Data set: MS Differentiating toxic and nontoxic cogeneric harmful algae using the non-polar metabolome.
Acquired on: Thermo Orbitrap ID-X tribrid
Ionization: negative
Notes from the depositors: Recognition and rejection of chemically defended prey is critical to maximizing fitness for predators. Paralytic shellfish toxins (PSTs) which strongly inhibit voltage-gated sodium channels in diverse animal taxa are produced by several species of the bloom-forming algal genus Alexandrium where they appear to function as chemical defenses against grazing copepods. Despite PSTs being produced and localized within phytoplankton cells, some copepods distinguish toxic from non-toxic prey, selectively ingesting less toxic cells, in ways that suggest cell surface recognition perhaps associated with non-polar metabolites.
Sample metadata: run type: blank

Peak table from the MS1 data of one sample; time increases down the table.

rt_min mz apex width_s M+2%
5.86 356.998 4.5e4 3 -
5.87 383.014 4.6e4 16 -
5.89 619.503 6.6e4 5 -
5.89 218.989 6.0e4 12 -
5.89 541.488 5.6e4 7 -
5.89 173.436 4.5e4 17 -
5.90 368.998 5.2e4 4 -
5.94 356.998 6.0e4 6 -
5.94 262.995 4.6e4 16 -
5.96 336.992 4.6e4 4 -
5.97 368.999 5.3e4 4 -
5.99 356.998 5.1e4 6 -
6.00 351.008 5.2e4 4 -
6.01 331.002 4.5e4 12 -
6.03 218.989 6.6e4 4 -
6.03 383.014 4.1e4 4 -
6.03 368.999 4.1e4 4 -
6.04 1311.312 4.9e4 6 -
6.04 339.007 4.5e4 8 -
6.05 298.996 5.6e4 12 -
6.06 1308.315 9.4e4 7 59
6.06 218.989 7.7e4 3 -
6.06 1307.314 7.0e4 6 -
6.06 1422.292 4.5e4 6 73
6.08 469.013 4.4e4 7 -
6.10 400.985 4.0e4 11 -
6.11 356.998 5.4e4 3 -
6.13 513.036 4.2e4 16 -
6.13 182.989 4.1e4 20 -
6.15 218.989 5.6e4 3 -
6.15 383.014 4.4e4 6 -
6.16 351.008 6.1e4 9 -
6.16 725.043 4.4e4 8 -
6.17 721.540 7.5e4 4 -
6.17 356.998 4.8e4 4 -
6.17 511.021 4.4e4 35 -
6.17 336.992 4.2e4 6 -
6.18 1011.571 4.8e4 4 -
6.19 218.989 6.7e4 6 -
6.19 583.001 4.6e4 25 -
6.20 298.996 4.5e4 4 -
6.20 727.039 4.2e4 14 -
6.20 481.013 4.0e4 51 -
6.21 319.002 5.0e4 12 -
6.21 356.998 4.9e4 3 -
6.21 264.992 4.1e4 6 -
6.22 331.002 4.5e4 5 -
6.24 368.999 6.3e4 11 -
6.24 351.008 5.7e4 7 -
6.24 1404.252 5.4e4 3 102
6.24 419.013 4.5e4 17 -
6.25 1433.325 7.1e4 4 -
6.26 1338.319 8.1e4 4 -
6.26 401.005 5.4e4 18 -
6.26 356.998 5.3e4 4 -
6.26 695.547 4.9e4 3 -
6.26 593.042 4.2e4 6 -
6.26 264.991 4.1e4 21 -
6.27 194.989 1.0e5 21 -
6.27 339.008 7.0e4 22 -
6.27 223.000 6.6e4 14 -
6.27 609.017 4.6e4 7 -
6.28 777.035 4.0e4 9 -
6.29 298.996 4.7e4 9 -
6.29 485.025 4.3e4 19 -
6.29 663.026 4.2e4 52 -
6.30 354.983 4.5e4 21 -
6.30 371.014 4.2e4 18 -
6.31 401.005 5.3e4 2 -
6.31 351.008 5.2e4 2 -
6.32 218.989 5.2e4 4 -
6.33 356.998 5.6e4 6 -
6.35 295.001 4.4e4 4 -
6.36 331.001 4.4e4 7 -
6.37 689.115 4.0e4 7 -
6.39 809.410 6.0e4 4 -
6.39 695.432 5.9e4 8 -
6.41 312.992 5.6e4 43 -
6.41 709.031 4.2e4 18 -
6.42 737.551 4.0e4 3 -
6.42 370.994 7.6e4 176 -
6.42 503.015 5.2e4 21 -
6.42 729.055 4.9e4 9 -
6.42 751.020 4.4e4 23 -
6.42 206.989 4.1e4 69 -
6.43 497.025 6.9e4 64 -
6.43 173.435 6.5e4 3 -
6.43 627.045 5.1e4 78 -
6.43 319.038 4.9e4 18 -
6.43 388.985 4.5e4 23 -
6.43 379.020 4.3e4 49 -
6.43 623.033 4.3e4 7 -
6.43 777.036 4.2e4 15 -
6.43 575.015 4.2e4 12 -
6.43 572.997 4.1e4 18 -
6.44 262.995 6.6e4 12 -
6.44 224.996 5.6e4 52 -
6.44 189.008 5.4e4 21 -
6.44 629.060 5.2e4 15 -
6.44 396.891 5.1e4 16 -
6.44 727.039 5.0e4 10 -
6.44 413.092 5.0e4 9 -
6.44 310.931 5.0e4 9 -
6.44 745.030 5.0e4 23 -
6.44 306.999 5.0e4 69 -
6.44 647.014 4.9e4 30 -
6.44 240.991 4.8e4 51 -
6.44 216.989 4.7e4 27 -
6.44 719.014 4.7e4 12 -
6.44 535.002 4.7e4 14 -
6.44 296.997 4.6e4 18 -
6.44 843.064 4.2e4 10 -
6.44 773.061 4.2e4 4 -
6.45 1496.311 8.2e4 3 68
6.45 651.026 7.0e4 64 -
6.45 356.998 6.7e4 10 -
6.45 545.043 6.0e4 11 -
6.45 367.019 6.0e4 13 -
6.45 319.001 5.5e4 9 -
6.45 238.932 5.0e4 19 -
6.45 458.989 5.0e4 6 -
6.45 681.016 4.7e4 14 -
6.45 330.982 4.3e4 6 -
6.45 329.003 4.0e4 15 -
6.46 345.104 1.1e5 6 -
6.46 397.889 1.1e5 6 -
6.46 387.026 1.1e5 48 -
6.46 294.950 8.9e4 6 -
6.46 383.014 6.8e4 11 -
6.46 1236.004 6.2e4 2 -
6.46 312.973 5.6e4 2 -
6.46 707.052 5.2e4 27 -
6.46 331.002 4.6e4 9 -
6.46 502.995 4.4e4 27 -
6.46 827.033 4.2e4 14 -
6.46 609.017 4.2e4 12 -
6.46 321.017 4.0e4 9 -
6.47 1449.320 1.0e5 4 95
6.47 417.017 9.0e4 59 -
6.47 353.004 8.4e4 160 -
6.47 724.503 7.5e4 6 -
6.47 430.996 6.9e4 18 -
6.47 593.082 6.6e4 5 -
6.47 344.979 6.2e4 8 -
6.47 413.005 6.2e4 37 -
6.47 446.906 5.7e4 8 -
6.47 348.992 5.5e4 36 -
6.47 395.014 5.4e4 9 -
6.47 465.055 5.0e4 13 -
6.47 671.034 4.9e4 22 -
6.47 807.046 4.7e4 18 -
6.47 595.021 4.7e4 46 -
6.47 791.051 4.7e4 6 -
6.47 705.510 4.6e4 3 -
6.47 1495.309 4.5e4 3 -
6.47 212.998 4.5e4 8 -
6.47 231.005 4.4e4 8 -
6.47 645.018 4.4e4 7 -
6.47 245.005 4.2e4 23 -
6.47 213.016 4.2e4 13 -
6.47 675.026 4.1e4 8 -
6.47 1374.303 4.0e4 3 -
6.48 241.011 1.1e5 12 -
6.48 378.918 8.9e4 5 -
6.48 641.024 6.3e4 17 -
6.48 709.048 5.9e4 62 -
6.48 380.999 5.4e4 16 -
6.48 463.039 5.3e4 9 -
6.48 471.009 5.3e4 64 -
6.48 723.027 5.1e4 7 -
6.48 406.995 4.8e4 61 -
6.48 351.044 4.7e4 4 -
6.48 517.031 4.6e4 8 -
6.48 242.944 4.5e4 37 -
6.48 645.055 4.5e4 53 -
6.48 449.007 4.4e4 35 -
6.48 513.000 4.4e4 8 -
6.48 279.007 4.2e4 20 -
6.48 775.040 4.2e4 9 -
6.48 366.983 4.0e4 5 -
6.49 209.004 8.2e4 16 -
6.49 305.023 8.1e4 16 -
6.49 369.035 7.8e4 23 -
6.49 447.028 7.4e4 35 -
6.49 238.995 6.6e4 26 -
6.49 729.018 5.8e4 16 -
6.49 829.049 5.8e4 39 -
6.49 613.029 5.0e4 19 -
6.49 673.050 5.0e4 3 -
6.49 617.004 4.7e4 5 -
6.49 367.001 4.5e4 9 -
6.49 235.000 4.1e4 13 -
6.50 505.011 1.1e5 79 -
6.50 194.989 9.4e4 71 -
6.50 483.009 9.0e4 79 -
6.50 1052.036 8.7e4 3 -
6.50 351.008 8.3e4 17 -
6.50 559.020 6.2e4 7 -
6.50 593.042 5.7e4 12 -
6.50 429.037 5.7e4 7 -
